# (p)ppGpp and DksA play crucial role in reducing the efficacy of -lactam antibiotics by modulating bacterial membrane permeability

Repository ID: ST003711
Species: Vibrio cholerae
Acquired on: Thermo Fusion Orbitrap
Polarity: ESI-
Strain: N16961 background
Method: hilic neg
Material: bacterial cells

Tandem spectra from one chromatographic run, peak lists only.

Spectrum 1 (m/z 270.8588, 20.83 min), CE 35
- 50.2163|85
- 54.9391|82
- 59.0135|99
- 62.3550|75
- 66.6509|80
- 68.6356|73
- 81.7985|84
- 89.5706|69
- 96.7390|86
- 111.8342|81
- 176.6724|89
- 177.7696|100
- 199.4515|81
- 212.9231|94

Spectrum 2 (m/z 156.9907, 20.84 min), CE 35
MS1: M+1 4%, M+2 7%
- 59.0135|100

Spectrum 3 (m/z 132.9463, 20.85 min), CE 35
- 51.4485|15
- 52.6269|12
- 59.0135|100
- 59.0763|14
- 63.0585|12
- 70.2639|12
- 76.7238|14
- 86.5155|12
- 92.3726|13
- 114.7290|12
- 121.4144|12

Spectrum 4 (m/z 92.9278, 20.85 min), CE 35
- 59.0134|55
- 65.0140|100
- 79.0690|34
- 86.9395|37

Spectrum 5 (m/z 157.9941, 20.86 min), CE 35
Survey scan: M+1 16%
- 59.0135|100
- 60.0169|27

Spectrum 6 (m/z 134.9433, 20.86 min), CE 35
- 59.0134|51
- 59.0322|27
- 61.0360|26
- 88.9609|28
- 99.9252|100
- 103.1189|31
- 107.0496|58

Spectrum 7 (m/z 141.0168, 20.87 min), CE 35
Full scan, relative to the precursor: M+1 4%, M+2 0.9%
- 59.0135|100

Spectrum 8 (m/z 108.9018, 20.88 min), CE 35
- 72.9060|86
- 73.9262|100
- 82.0260|95
- 82.0998|88

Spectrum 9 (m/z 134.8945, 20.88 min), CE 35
- 55.9238|15
- 59.0135|37
- 90.9354|25
- 99.9252|45
- 107.0497|21
- 134.8943|100

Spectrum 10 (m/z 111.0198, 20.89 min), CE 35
- 66.0710|93
- 69.9570|85
- 76.9041|92
- 97.9465|100

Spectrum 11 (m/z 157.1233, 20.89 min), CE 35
- 59.0135|100

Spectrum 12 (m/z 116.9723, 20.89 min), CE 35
- 53.8947|27
- 59.0134|100
- 99.9252|66
- 109.1160|30

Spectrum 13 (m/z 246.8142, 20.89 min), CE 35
- 108.9017|100
- 110.8987|36
- 175.0758|35
- 176.0837|35
- 189.1881|18

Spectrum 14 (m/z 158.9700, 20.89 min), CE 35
- 59.0135|100
- 60.0167|3
- 60.9928|7
- 61.0178|2

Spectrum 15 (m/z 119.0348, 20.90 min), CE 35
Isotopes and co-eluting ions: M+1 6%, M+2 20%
- 59.0135|100

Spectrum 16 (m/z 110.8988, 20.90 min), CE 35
- 61.5479|78
- 77.6320|80
- 89.4639|100
- 92.6764|80

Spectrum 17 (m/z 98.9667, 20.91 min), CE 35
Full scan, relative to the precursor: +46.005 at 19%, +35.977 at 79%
- 56.1076|23
- 59.0135|39
- 60.9493|23
- 60.9927|100
- 62.7118|24
- 70.5878|23
- 88.4247|20
- 97.2114|20

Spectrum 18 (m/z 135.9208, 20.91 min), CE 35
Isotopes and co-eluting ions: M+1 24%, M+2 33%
- 53.7857|11
- 55.7006|13
- 56.0894|13
- 61.9881|100
- 67.1895|14
- 75.8208|12
- 80.7576|17
- 83.6513|14
- 87.5952|14
- 101.1258|14
- 107.7669|15
- 127.6984|17

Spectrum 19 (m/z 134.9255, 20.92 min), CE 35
- 59.0134|78
- 99.9252|100
- 107.0498|58

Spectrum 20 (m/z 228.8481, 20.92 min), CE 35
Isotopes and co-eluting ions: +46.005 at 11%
- 54.9301|49
- 59.0135|100
- 92.9276|67
- 102.1034|57
- 138.0480|57
- 145.9913|61
- 152.9825|59

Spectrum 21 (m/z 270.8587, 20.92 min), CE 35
- 50.9762|85
- 60.0646|91
- 119.8660|88
- 148.0357|81
- 167.0508|100
- 231.0462|99
- 247.2547|84

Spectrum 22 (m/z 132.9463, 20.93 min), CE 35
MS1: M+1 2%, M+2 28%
- 59.0136|100
- 59.9697|15
- 62.9410|16
- 109.9863|16

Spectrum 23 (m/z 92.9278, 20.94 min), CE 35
- 59.0134|84
- 64.0062|64
- 65.0141|100
- 69.9470|48

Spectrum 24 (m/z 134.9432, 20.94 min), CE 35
- 59.0135|79
- 78.0747|31
- 99.9252|100

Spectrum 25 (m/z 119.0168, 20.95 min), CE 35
- 59.0135|100

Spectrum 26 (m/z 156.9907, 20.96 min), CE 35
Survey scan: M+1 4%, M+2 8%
- 59.0135|100

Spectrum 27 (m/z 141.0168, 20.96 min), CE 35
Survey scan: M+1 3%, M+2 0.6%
- 59.0135|100

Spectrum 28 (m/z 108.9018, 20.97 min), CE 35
- 55.9342|85
- 56.1702|89
- 62.5670|94
- 66.3617|89
- 76.8115|100
- 93.7360|93

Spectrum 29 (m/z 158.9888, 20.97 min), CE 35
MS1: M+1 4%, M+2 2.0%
- 59.0135|100
- 60.0168|2
- 60.9928|6
- 61.0176|5

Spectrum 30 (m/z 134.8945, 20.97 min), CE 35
- 59.0134|30
- 71.9359|15
- 90.9353|19
- 91.9511|15
- 99.9253|33
- 134.8942|100

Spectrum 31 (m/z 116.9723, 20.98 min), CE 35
- 51.7902|33
- 53.8245|33
- 59.0135|100
- 60.6423|34
- 63.2009|34
- 63.5152|36
- 70.9228|33
- 79.4824|36
- 91.5247|42
- 99.9252|73

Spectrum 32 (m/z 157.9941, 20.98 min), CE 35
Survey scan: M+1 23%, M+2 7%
- 59.0135|100
- 60.0168|26

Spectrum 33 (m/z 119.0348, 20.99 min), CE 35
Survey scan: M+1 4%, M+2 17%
- 59.0136|100

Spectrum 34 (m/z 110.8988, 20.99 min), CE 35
- 66.6546|83
- 68.7498|90
- 92.4714|78
- 99.4104|96
- 108.3554|100

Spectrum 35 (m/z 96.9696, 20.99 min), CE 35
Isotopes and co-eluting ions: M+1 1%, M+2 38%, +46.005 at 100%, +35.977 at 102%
- 54.7560|7
- 59.2239|8
- 59.9880|7
- 60.9928|100
- 70.6062|7
- 75.4040|7
- 88.8043|6
- 91.4673|7

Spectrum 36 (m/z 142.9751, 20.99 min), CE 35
- 55.1745|2
- 55.5462|3
- 56.4215|2
- 59.0135|100
- 63.3244|2
- 76.8668|2
- 80.9163|4
- 122.2002|2

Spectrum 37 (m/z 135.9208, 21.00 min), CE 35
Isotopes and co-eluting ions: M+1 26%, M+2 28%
- 50.2372|13
- 56.0767|11
- 61.9881|100
- 64.9055|11
- 77.3980|10
- 82.2037|11
- 87.3817|14
- 92.5457|12
- 103.5995|12
- 117.5452|12
- 122.6265|13

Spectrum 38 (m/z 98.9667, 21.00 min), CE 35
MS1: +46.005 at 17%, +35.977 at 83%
- 51.6572|21
- 60.7862|21
- 60.9926|100
- 71.2502|20
- 74.3912|27
- 76.6150|21
- 80.2354|22
- 81.8839|19

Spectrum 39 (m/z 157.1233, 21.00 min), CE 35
- 59.0135|100

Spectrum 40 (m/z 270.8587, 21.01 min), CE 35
- 59.0135|100
- 149.9861|80
- 149.9983|77
- 195.0234|60
- 260.9664|53

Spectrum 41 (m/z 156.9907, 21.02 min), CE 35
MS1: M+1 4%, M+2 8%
- 59.0135|100

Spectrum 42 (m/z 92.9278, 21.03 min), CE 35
- 56.0682|40
- 59.0133|100
- 61.0094|37
- 65.0140|90
- 76.9276|37
- 85.8630|43

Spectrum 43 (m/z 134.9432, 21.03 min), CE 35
- 59.0134|100
- 60.9927|82
- 65.9734|39
- 66.9056|42
- 99.9254|97
- 107.0496|71

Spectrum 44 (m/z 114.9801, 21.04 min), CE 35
- 53.2882|91
- 56.5427|87
- 94.4152|91
- 105.2292|100

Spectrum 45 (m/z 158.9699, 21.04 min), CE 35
- 59.0135|100
- 60.0167|3
- 60.9926|6
- 61.0176|5

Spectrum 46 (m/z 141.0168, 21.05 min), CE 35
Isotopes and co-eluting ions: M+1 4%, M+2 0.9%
- 59.0135|100

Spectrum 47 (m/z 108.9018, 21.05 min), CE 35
- 57.6155|85
- 73.3465|100

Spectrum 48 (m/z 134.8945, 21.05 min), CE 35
- 59.0134|29
- 66.0787|18
- 73.0879|21
- 75.1034|20
- 78.9748|17
- 83.0542|19
- 99.9253|49
- 107.0500|23
- 134.8944|100

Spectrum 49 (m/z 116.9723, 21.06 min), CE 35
- 59.0134|100
- 63.9999|25
- 99.9253|66

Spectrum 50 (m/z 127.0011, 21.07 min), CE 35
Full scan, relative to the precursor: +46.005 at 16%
- 53.9679|19
- 59.0134|100
- 81.0915|20
- 93.8604|19

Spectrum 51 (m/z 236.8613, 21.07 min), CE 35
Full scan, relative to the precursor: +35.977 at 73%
- 54.9933|71
- 59.0134|100
- 62.0048|65
- 69.8839|60
- 92.1035|66
- 141.0753|66
- 142.9950|67
- 209.9508|69
